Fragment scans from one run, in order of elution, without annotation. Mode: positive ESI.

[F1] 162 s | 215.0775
BIG PEAKS (30-100%) at m/z 119.1286.
MID-SIZE PEAKS (10-30%) at m/z 101.1215,165.0322,197.1382.
SMALL PEAKS (0-10%) at m/z 154.0640,155.1150,172.1486,183.1224,193.2088,196.1384.

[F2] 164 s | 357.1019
BIG PEAKS (30-100%) at m/z 193.0954,275.0802.
MID-SIZE PEAKS (10-30%) at m/z 215.0779.
SMALL PEAKS (0-10%) at m/z 104.9924,128.9547,237.0488,301.0205.

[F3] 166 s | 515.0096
BIG PEAKS (30-100%) at m/z 104.9925,186.9961,268.9995.

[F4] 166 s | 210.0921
BIG PEAKS (30-100%) at m/z 192.1149,193.1492.
MID-SIZE PEAKS (10-30%) at m/z 191.0822.
SMALL PEAKS (0-10%) at m/z 178.0951.

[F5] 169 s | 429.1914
BIG PEAKS (30-100%) at m/z 193.0953,259.0851.
MID-SIZE PEAKS (10-30%) at m/z 177.1216.

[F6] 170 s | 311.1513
BIG PEAKS (30-100%) at m/z 275.0802.
SMALL PEAKS (0-10%) at m/z 123.0427,210.0918,223.0944,235.1777,236.0724,237.1120,254.0817,278.1198.

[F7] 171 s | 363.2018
BIG PEAKS (30-100%) at m/z 281.0716,345.2145.
MID-SIZE PEAKS (10-30%) at m/z 193.1493,215.1691,267.1559,303.2182,327.2244,346.2414.
SMALL PEAKS (0-10%) at m/z 263.2896,275.0978,282.1108,287.1992,309.2490,320.3266.

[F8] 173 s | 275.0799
BIG PEAKS (30-100%) at m/z 125.0176.
MID-SIZE PEAKS (10-30%) at m/z 143.0988,172.9996,243.0930,257.2271,258.1122.
SMALL PEAKS (0-10%) at m/z 133.0496,231.0947,232.1750,240.0421.

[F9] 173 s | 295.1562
BIG PEAKS (30-100%) at m/z 170.0969,212.1076,213.1114.
MID-SIZE PEAKS (10-30%) at m/z 171.0996,184.1125,185.1174,207.1003,210.0928,236.0739,252.1389.
SMALL PEAKS (0-10%) at m/z 181.0832,194.7659,253.0976,277.2184.

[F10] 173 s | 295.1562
BIG PEAKS (30-100%) at m/z 252.2583,253.1164,277.1746.
MID-SIZE PEAKS (10-30%) at m/z 123.1029,221.1263,235.1809,237.0820,259.1855,263.2416,267.1487.
SMALL PEAKS (0-10%) at m/z 179.1567,225.1760,239.2093,249.2974.

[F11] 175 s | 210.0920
BIG PEAKS (30-100%) at m/z 192.1168,193.0756.
MID-SIZE PEAKS (10-30%) at m/z 191.1167.
SMALL PEAKS (0-10%) at m/z 121.1305,150.1829,151.1705,152.0642,164.0422,167.0408,168.1307,174.0242,175.1166,181.1286,182.1297.

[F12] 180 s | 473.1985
BIG PEAKS (30-100%) at m/z 237.1030,409.1785.
MID-SIZE PEAKS (10-30%) at m/z 102.0916,123.0423,165.8689,181.0845,194.0878,197.0805,255.1204,267.1235,357.1510,373.2019,417.0858,465.1504.

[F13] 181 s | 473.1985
BIG PEAKS (30-100%) at m/z 237.0817.
SMALL PEAKS (0-10%) at m/z 455.1947.

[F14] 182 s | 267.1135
BIG PEAKS (30-100%) at m/z 224.1340.
MID-SIZE PEAKS (10-30%) at m/z 249.1545.
SMALL PEAKS (0-10%) at m/z 123.1013,169.0736,178.9488,203.2058,207.1620,209.0536,221.1827,231.2177,235.1650,250.2076.

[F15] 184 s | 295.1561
BIG PEAKS (30-100%) at m/z 254.1514,278.2006,279.1736.
MID-SIZE PEAKS (10-30%) at m/z 163.2098,253.1512,260.1386.
SMALL PEAKS (0-10%) at m/z 103.9274,197.1146,210.2132,220.1879,237.1733,238.1344,252.1908,268.1705.

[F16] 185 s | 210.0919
BIG PEAKS (30-100%) at m/z 191.0937,192.0756,193.0963.
SMALL PEAKS (0-10%) at m/z 119.0819,135.1108,137.9614,139.1507,140.0898,149.1322,150.1081,164.1542,174.2073,178.2155,182.1672.

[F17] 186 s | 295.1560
BIG PEAKS (30-100%) at m/z 277.1772.
MID-SIZE PEAKS (10-30%) at m/z 137.0418,252.1524.
SMALL PEAKS (0-10%) at m/z 179.1534,189.0329,193.1105,197.1602,206.8872,221.7585,231.2885,235.1595,237.2803,241.0420,277.8065.

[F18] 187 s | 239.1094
BIG PEAKS (30-100%) at m/z 196.1040,239.1092.
MID-SIZE PEAKS (10-30%) at m/z 195.1005.
SMALL PEAKS (0-10%) at m/z 192.0807,193.0857,194.0845,194.0987,222.0826.

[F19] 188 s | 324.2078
BIG PEAKS (30-100%) at m/z 291.1288.
MID-SIZE PEAKS (10-30%) at m/z 194.0884,232.1137,260.1089,263.1335,278.0148,292.1352.
SMALL PEAKS (0-10%) at m/z 92.1136,180.1524,210.0801,249.1947,288.8162,294.1485,306.0109.

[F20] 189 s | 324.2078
BIG PEAKS (30-100%) at m/z 254.1836,291.2171,292.1580,306.3341,307.2990.
MID-SIZE PEAKS (10-30%) at m/z 237.1569,263.1346,288.1818,296.1734.
SMALL PEAKS (0-10%) at m/z 181.8771,206.9782,264.3047,266.1769,305.6662.

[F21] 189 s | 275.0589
BIG PEAKS (30-100%) at m/z 175.0156,205.0868,257.1172,257.1543.
MID-SIZE PEAKS (10-30%) at m/z 123.0803,163.0761,219.0440,219.1372,229.1598,233.1551,237.1025,247.1698,250.0511,257.1917.

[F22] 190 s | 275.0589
BIG PEAKS (30-100%) at m/z 257.1522,258.1652.
MID-SIZE PEAKS (10-30%) at m/z 215.1955,219.1702,229.1907.
SMALL PEAKS (0-10%) at m/z 191.1324,205.2148,217.2089,231.2310,233.1457,239.2048,243.1924,245.1885,247.2179.

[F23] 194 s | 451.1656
BIG PEAKS (30-100%) at m/z 387.1817,395.1272,433.1644.
SMALL PEAKS (0-10%) at m/z 331.1596,377.1787,391.2364,394.2835.

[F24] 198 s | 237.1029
BIG PEAKS (30-100%) at m/z 194.1437,219.2448.
MID-SIZE PEAKS (10-30%) at m/z 177.1462,179.1956,220.0945.
SMALL PEAKS (0-10%) at m/z 123.0925,151.0824,163.1932,180.0881,181.1590,195.1212,201.1861,205.2031,209.1896.

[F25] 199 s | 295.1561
BIG PEAKS (30-100%) at m/z 277.1752.
MID-SIZE PEAKS (10-30%) at m/z 189.1158,259.1581.
SMALL PEAKS (0-10%) at m/z 123.1208,149.1194,181.1876,207.1790,235.2414,237.0356,249.2084,253.1982,263.3024,267.1809,278.2213.

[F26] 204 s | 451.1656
BIG PEAKS (30-100%) at m/z 387.1703,395.0829,433.1187.
MID-SIZE PEAKS (10-30%) at m/z 451.1669.
SMALL PEAKS (0-10%) at m/z 331.0930,377.0449.

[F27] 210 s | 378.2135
BIG PEAKS (30-100%) at m/z 346.3976,360.2043,361.2649.
MID-SIZE PEAKS (10-30%) at m/z 97.0731,111.1390,115.1366,123.1495,141.1244,157.0894,248.2708,318.2359,332.3729,336.2759,343.1830.

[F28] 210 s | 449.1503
BIG PEAKS (30-100%) at m/z 337.0247,393.0868.
MID-SIZE PEAKS (10-30%) at m/z 260.9933,269.1309.
SMALL PEAKS (0-10%) at m/z 181.0631,353.1875,371.1984,392.1079,399.1476.

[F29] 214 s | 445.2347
BIG PEAKS (30-100%) at m/z 427.2646,428.3206.
MID-SIZE PEAKS (10-30%) at m/z 429.0994.
SMALL PEAKS (0-10%) at m/z 255.1440,357.3522,385.1770,387.3651,401.1069,413.3814.

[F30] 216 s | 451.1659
BIG PEAKS (30-100%) at m/z 387.1693,395.0752,433.1304.
SMALL PEAKS (0-10%) at m/z 331.1532,377.0771,395.7584.

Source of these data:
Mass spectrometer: LTQ Velos ETD
Run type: pooled QC
Method: lipidomics LC-MS/MS positive mode
Dataset: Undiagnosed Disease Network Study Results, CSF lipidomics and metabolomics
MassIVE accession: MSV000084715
